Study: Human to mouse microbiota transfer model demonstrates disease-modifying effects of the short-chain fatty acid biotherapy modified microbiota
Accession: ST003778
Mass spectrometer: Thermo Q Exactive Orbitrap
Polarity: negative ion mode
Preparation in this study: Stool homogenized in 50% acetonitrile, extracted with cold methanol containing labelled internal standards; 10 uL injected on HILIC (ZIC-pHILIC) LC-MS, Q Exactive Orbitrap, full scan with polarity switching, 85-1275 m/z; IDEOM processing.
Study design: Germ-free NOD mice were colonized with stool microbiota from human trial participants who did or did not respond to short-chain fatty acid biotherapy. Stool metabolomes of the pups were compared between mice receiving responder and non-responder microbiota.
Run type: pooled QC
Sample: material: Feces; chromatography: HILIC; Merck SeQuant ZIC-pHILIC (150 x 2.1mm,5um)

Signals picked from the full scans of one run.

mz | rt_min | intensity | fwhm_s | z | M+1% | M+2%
228.956 | 12.81 | 6.4e4 | 163 | - | - | -
100.992 | 12.81 | 5.9e4 | 41 | - | - | -
229.935 | 12.81 | 4.7e4 | 164 | - | - | -
287.052 | 12.84 | 2.8e5 | 15 | - | - | -
181.959 | 12.84 | 5.1e4 | 149 | - | - | -
280.898 | 12.84 | 5.0e4 | 47 | - | - | -
334.381 | 12.84 | 5.0e4 | 35 | - | - | -
365.884 | 12.84 | 4.9e4 | 20 | - | - | -
818.706 | 12.84 | 4.4e4 | 25 | - | - | -
101.989 | 12.86 | 9.0e4 | 205 | - | - | -
472.088 | 12.86 | 8.4e4 | 14 | - | - | -
462.846 | 12.86 | 7.5e4 | 29 | - | - | -
111.020 | 12.86 | 6.0e4 | 24 | - | - | -
448.843 | 12.86 | 4.7e4 | 12 | - | - | -
520.810 | 12.87 | 6.0e4 | 17 | - | - | -
565.804 | 12.87 | 5.5e4 | 22 | - | - | -
299.882 | 12.87 | 4.4e4 | 26 | - | - | -
386.862 | 12.89 | 1.1e5 | 27 | - | - | -
283.906 | 12.89 | 1.1e5 | 67 | - | - | -
512.821 | 12.89 | 7.5e4 | 13 | - | - | -
100.979 | 12.89 | 5.8e4 | 17 | - | - | -
357.385 | 12.89 | 5.1e4 | 22 | - | - | -
598.791 | 12.89 | 4.6e4 | 24 | - | - | -
418.866 | 12.91 | 1.5e5 | 151 | - | - | -
353.876 | 12.91 | 1.4e5 | 20 | - | - | -
444.246 | 12.91 | 1.1e5 | 18 | 1 | 26 | -
129.019 | 12.91 | 6.9e4 | 86 | - | - | -
138.941 | 12.91 | 6.0e4 | 208 | - | - | -
398.869 | 12.91 | 5.9e4 | 34 | - | - | -
511.111 | 12.92 | 1.0e5 | 12 | - | - | -
304.403 | 12.92 | 5.6e4 | 56 | - | - | -
196.935 | 12.92 | 5.4e4 | 86 | - | - | -
305.045 | 12.94 | 3.3e5 | 35 | - | - | -
273.145 | 12.94 | 7.4e4 | 15 | - | - | -
316.115 | 12.95 | 1.7e5 | 14 | - | - | -
98.967 | 12.97 | 2.5e5 | 8 | - | - | -
431.152 | 12.99 | 8.2e4 | 12 | - | - | -
201.088 | 12.99 | 6.7e4 | 15 | - | - | -
89.024 | 13.00 | 2.9e5 | 9 | - | - | -
199.001 | 13.00 | 5.5e4 | 13 | - | - | -
232.094 | 13.02 | 1.1e5 | 26 | - | - | -
321.049 | 13.02 | 4.9e4 | 11 | - | - | -
427.418 | 13.03 | 5.3e4 | 17 | - | - | -
625.905 | 13.03 | 5.1e4 | 16 | - | - | -
306.048 | 13.03 | 4.8e4 | 26 | - | - | -
89.024 | 13.05 | 2.8e5 | 4 | - | - | -
145.062 | 13.05 | 1.8e5 | 15 | - | - | -
100.996 | 13.05 | 5.4e4 | 25 | - | - | -
449.408 | 13.05 | 5.3e4 | 19 | - | - | -
405.096 | 13.06 | 1.2e5 | 16 | - | - | -
354.440 | 13.06 | 1.1e5 | 10 | - | - | -
533.253 | 13.06 | 9.2e4 | 118 | - | - | -
396.425 | 13.06 | 6.9e4 | 15 | - | - | -
457.396 | 13.06 | 6.0e4 | 14 | - | - | -
363.439 | 13.06 | 4.8e4 | 17 | - | - | -
393.417 | 13.06 | 4.3e4 | 11 | - | - | -
413.976 | 13.08 | 1.4e5 | 15 | - | - | -
348.005 | 13.08 | 1.2e5 | 14 | - | - | -
351.431 | 13.08 | 6.0e4 | 15 | - | - | -
343.443 | 13.08 | 5.2e4 | 18 | - | - | -
477.392 | 13.08 | 4.3e4 | 13 | - | - | -
242.041 | 13.10 | 2.1e5 | 16 | - | - | -
308.013 | 13.10 | 1.8e5 | 17 | - | - | -
519.940 | 13.10 | 9.6e4 | 16 | - | - | -
404.413 | 13.10 | 7.6e4 | 17 | - | - | -
416.421 | 13.10 | 6.4e4 | 16 | - | - | -
347.098 | 13.10 | 5.5e4 | 14 | - | - | -
191.056 | 13.11 | 1.3e5 | 15 | - | - | -
453.969 | 13.11 | 9.2e4 | 18 | - | - | -
374.436 | 13.11 | 7.8e4 | 14 | - | - | -
385.111 | 13.11 | 4.8e4 | 18 | - | - | -
310.457 | 13.11 | 4.4e4 | 14 | - | - | -
98.967 | 13.13 | 2.7e5 | 17 | - | - | -
424.410 | 13.13 | 7.1e4 | 17 | - | - | -
407.422 | 13.13 | 6.8e4 | 16 | - | - | -
144.971 | 13.13 | 4.8e4 | 23 | - | - | -
460.404 | 13.13 | 4.5e4 | 18 | - | - | -
371.428 | 13.14 | 7.4e4 | 17 | - | - | -
142.963 | 13.18 | 8.0e4 | 159 | - | - | -
89.024 | 13.21 | 2.8e5 | 11 | - | - | -
164.039 | 13.22 | 5.2e4 | 10 | - | - | -
286.922 | 13.24 | 1.0e5 | 152 | - | - | -
487.255 | 13.24 | 6.4e4 | 10 | - | - | -
304.902 | 13.24 | 5.3e4 | 31 | - | - | -
100.978 | 13.24 | 4.6e4 | 26 | - | - | -
172.958 | 13.25 | 3.1e5 | 69 | - | - | -
434.842 | 13.25 | 1.8e5 | 157 | - | - | -
105.936 | 13.25 | 1.6e5 | 4 | - | - | -
178.815 | 13.25 | 8.8e4 | 8 | - | - | -
138.860 | 13.25 | 7.5e4 | 9 | - | - | -
376.136 | 13.25 | 6.3e4 | 17 | - | - | -
176.817 | 13.25 | 5.4e4 | 31 | - | - | -
275.089 | 13.25 | 5.0e4 | 12 | - | - | -
114.902 | 13.25 | 4.9e4 | 6 | - | - | -
180.813 | 13.25 | 4.6e4 | 9 | - | - | -
246.062 | 13.27 | 2.0e5 | 15 | - | - | -
245.114 | 13.27 | 1.3e5 | 16 | - | - | -
140.919 | 13.27 | 8.7e4 | 119 | - | - | -
211.001 | 13.27 | 7.1e4 | 11 | - | - | -
250.920 | 13.29 | 2.4e5 | 75 | - | - | -
368.870 | 13.29 | 6.9e4 | 71 | - | - | -
280.905 | 13.29 | 5.1e4 | 10 | - | - | -
352.894 | 13.30 | 1.6e5 | 150 | - | - | -
255.901 | 13.30 | 9.8e4 | 29 | - | - | -
456.832 | 13.30 | 9.4e4 | 28 | - | - | -
198.038 | 13.30 | 5.9e4 | 14 | - | - | -
177.040 | 13.30 | 5.8e4 | 19 | - | - | -
334.381 | 13.30 | 4.9e4 | 20 | - | - | -
515.830 | 13.30 | 4.8e4 | 27 | - | - | -
451.850 | 13.30 | 4.6e4 | 60 | - | - | -
176.056 | 13.32 | 3.9e5 | 13 | 1 | 8 | -
290.088 | 13.32 | 3.0e5 | 14 | 1 | 17 | -
262.907 | 13.32 | 2.4e5 | 163 | - | - | -
115.004 | 13.32 | 2.4e5 | 23 | - | - | -
142.917 | 13.32 | 9.2e4 | 123 | - | - | -
158.046 | 13.33 | 7.9e4 | 14 | - | - | -
345.888 | 13.33 | 7.3e4 | 17 | 2 | 37 | -
206.938 | 13.33 | 7.1e4 | 62 | - | - | -
478.827 | 13.33 | 6.0e4 | 15 | - | - | -
553.796 | 13.33 | 4.9e4 | 66 | - | - | -
346.877 | 13.33 | 4.6e4 | 18 | - | - | -
407.858 | 13.33 | 4.6e4 | 22 | - | - | -
354.377 | 13.33 | 4.4e4 | 46 | - | - | -
509.814 | 13.33 | 4.4e4 | 23 | - | - | -
208.935 | 13.33 | 4.3e4 | 52 | - | - | -
268.105 | 13.35 | 6.1e4 | 15 | - | - | -
565.804 | 13.35 | 4.6e4 | 23 | - | - | -
267.908 | 13.35 | 4.6e4 | 25 | - | - | -
548.817 | 13.35 | 4.5e4 | 23 | - | - | -
606.778 | 13.37 | 1.1e5 | 26 | 1 | 33 | -
306.897 | 13.37 | 1.0e5 | 92 | - | - | -
235.904 | 13.37 | 8.3e4 | 27 | - | - | -
545.809 | 13.37 | 6.2e4 | 25 | - | - | -
542.801 | 13.37 | 5.2e4 | 46 | - | - | -
492.827 | 13.38 | 8.5e4 | 31 | - | - | -
712.741 | 13.38 | 5.2e4 | 18 | - | - | -
403.850 | 13.38 | 5.0e4 | 27 | - | - | -
598.790 | 13.38 | 4.6e4 | 25 | - | - | -
139.040 | 13.40 | 7.5e4 | 16 | - | - | -
447.832 | 13.40 | 7.2e4 | 23 | - | - | -
467.828 | 13.40 | 6.9e4 | 26 | - | - | -
481.831 | 13.40 | 5.1e4 | 28 | - | - | -
595.782 | 13.40 | 4.5e4 | 16 | - | - | -
238.913 | 13.41 | 1.2e5 | 127 | - | - | -
312.901 | 13.41 | 1.1e5 | 71 | - | - | -
375.868 | 13.41 | 5.6e4 | 11 | - | - | -
372.859 | 13.41 | 5.0e4 | 47 | - | - | -
251.920 | 13.41 | 4.9e4 | 25 | - | - | -
328.879 | 13.43 | 3.4e5 | 160 | - | - | -
394.850 | 13.43 | 3.2e5 | 150 | - | - | -
300.894 | 13.43 | 1.8e5 | 50 | 2 | 23 | -
333.880 | 13.43 | 1.5e5 | 69 | - | - | -
406.858 | 13.43 | 1.1e5 | 28 | - | - | -
308.882 | 13.43 | 1.0e5 | 29 | - | - | -
414.846 | 13.43 | 8.4e4 | 29 | - | - | -
248.927 | 13.43 | 6.4e4 | 85 | - | - | -
154.947 | 13.43 | 5.0e4 | 30 | - | - | -
534.812 | 13.43 | 4.6e4 | 19 | - | - | -
180.958 | 13.45 | 3.5e5 | 159 | - | - | -
341.868 | 13.45 | 1.2e5 | 63 | - | - | -
439.844 | 13.45 | 9.3e4 | 53 | - | - | -
131.046 | 13.45 | 8.3e4 | 19 | - | - | -
102.990 | 13.45 | 7.3e4 | 189 | - | - | -
259.919 | 13.45 | 6.1e4 | 11 | - | - | -
98.967 | 13.46 | 2.7e5 | 16 | - | - | -
500.815 | 13.46 | 2.1e5 | 150 | - | - | -
165.040 | 13.46 | 1.6e5 | 19 | - | - | -
361.864 | 13.46 | 1.0e5 | 67 | - | - | -
395.859 | 13.46 | 5.4e4 | 25 | - | - | -
247.911 | 13.48 | 1.5e5 | 32 | - | - | -
227.916 | 13.48 | 9.1e4 | 51 | - | - | -
531.255 | 13.48 | 8.5e4 | 126 | - | - | -
360.152 | 13.48 | 6.0e4 | 16 | - | - | -
489.818 | 13.48 | 5.1e4 | 48 | - | - | -
246.930 | 13.49 | 2.8e5 | 151 | - | - | -
459.839 | 13.49 | 8.3e4 | 29 | - | - | -
319.079 | 13.49 | 7.0e4 | 14 | - | - | -
158.534 | 13.49 | 6.7e4 | 17 | - | - | -
289.903 | 13.49 | 5.6e4 | 30 | - | - | -
318.095 | 13.49 | 5.0e4 | 11 | - | - | -
288.886 | 13.51 | 1.8e5 | 68 | - | - | -
378.872 | 13.51 | 6.9e4 | 63 | - | - | -
200.942 | 13.51 | 5.4e4 | 9 | - | - | -
459.257 | 13.56 | 1.7e5 | 18 | 1 | 22 | -
229.083 | 13.56 | 8.5e4 | 54 | - | - | -
573.457 | 13.57 | 5.8e4 | 9 | 2 | 68 | -
623.431 | 13.57 | 4.6e4 | 7 | - | - | -
318.076 | 13.59 | 3.7e5 | 20 | - | - | -
100.996 | 13.59 | 6.0e4 | 12 | - | - | -
892.038 | 13.59 | 4.4e4 | 20 | - | - | -
489.479 | 13.60 | 1.4e5 | 25 | - | - | -
542.460 | 13.60 | 7.1e4 | 8 | - | - | -
584.450 | 13.60 | 6.9e4 | 9 | - | - | -
570.449 | 13.60 | 5.6e4 | 24 | - | - | -
486.473 | 13.62 | 1.3e5 | 25 | - | - | -
467.496 | 13.62 | 1.3e5 | 23 | 2 | 52 | -
436.497 | 13.62 | 1.2e5 | 7 | - | - | -
528.462 | 13.62 | 9.3e4 | 9 | - | - | -
520.478 | 13.62 | 8.3e4 | 28 | 2 | 58 | -
478.987 | 13.62 | 6.3e4 | 27 | - | - | -
